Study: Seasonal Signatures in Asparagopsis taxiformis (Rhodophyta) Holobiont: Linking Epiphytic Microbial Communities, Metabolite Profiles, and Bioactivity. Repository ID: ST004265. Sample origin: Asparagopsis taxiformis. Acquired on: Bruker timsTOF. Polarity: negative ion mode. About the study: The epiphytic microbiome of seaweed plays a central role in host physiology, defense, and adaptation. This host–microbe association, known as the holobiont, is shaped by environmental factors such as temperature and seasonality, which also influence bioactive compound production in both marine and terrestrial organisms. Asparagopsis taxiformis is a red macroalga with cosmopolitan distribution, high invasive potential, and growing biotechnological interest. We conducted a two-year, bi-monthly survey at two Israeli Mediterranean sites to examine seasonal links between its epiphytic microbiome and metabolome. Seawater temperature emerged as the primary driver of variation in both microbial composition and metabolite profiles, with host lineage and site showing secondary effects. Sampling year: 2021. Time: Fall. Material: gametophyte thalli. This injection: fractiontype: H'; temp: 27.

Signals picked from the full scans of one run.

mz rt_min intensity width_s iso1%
525.2827 7.54 1.4e3 7 -
354.3011 7.58 2.7e3 5 -
438.2938 7.58 1.6e3 8 -
369.3010 7.60 3.6e3 8 -
711.3623 7.60 1.8e3 4 -
433.3319 7.60 1.6e3 6 -
393.2317 7.61 3.4e3 5 -
298.2468 7.61 1.3e3 11 -
140.9780 7.61 1.2e3 5 -
627.3507 7.63 3.5e3 5 -
659.2873 7.65 3.3e3 5 -
590.3107 7.69 1.3e3 7 -
251.2020 7.70 3.4e3 8 -
371.3165 7.70 3.3e3 6 -
417.2104 7.70 2.4e3 8 -
419.2472 7.72 2.4e3 6 -
267.2332 7.74 2.5e3 6 -
463.3061 7.74 1.7e3 7 -
599.3438 7.76 2.6e3 13 -
515.3222 7.76 1.3e3 9 -
413.2914 7.78 1.8e3 8 -
357.2533 7.80 3.4e3 6 -
469.2850 7.80 3.3e3 7 -
263.1656 7.82 3.0e3 6 -
647.4014 7.82 2.5e3 6 -
471.7559 7.82 1.4e3 11 -
299.2596 7.83 2.8e3 7 -
539.3230 7.83 2.6e3 10 -
435.2067 7.88 2.9e3 6 -
144.9649 7.88 1.5e3 21 -
603.3388 7.90 3.9e3 6 -
247.1704 7.90 2.3e3 5 -
419.2805 7.91 2.4e3 7 -
439.3069 7.91 1.9e3 7 -
617.3546 7.93 3.4e3 11 -
566.3106 7.93 3.1e3 5 -
571.2516 8.01 4.0e3 6 -
535.2868 8.01 3.8e3 9 -
573.3263 8.01 3.6e3 13 -
549.2814 8.01 3.6e3 12 -
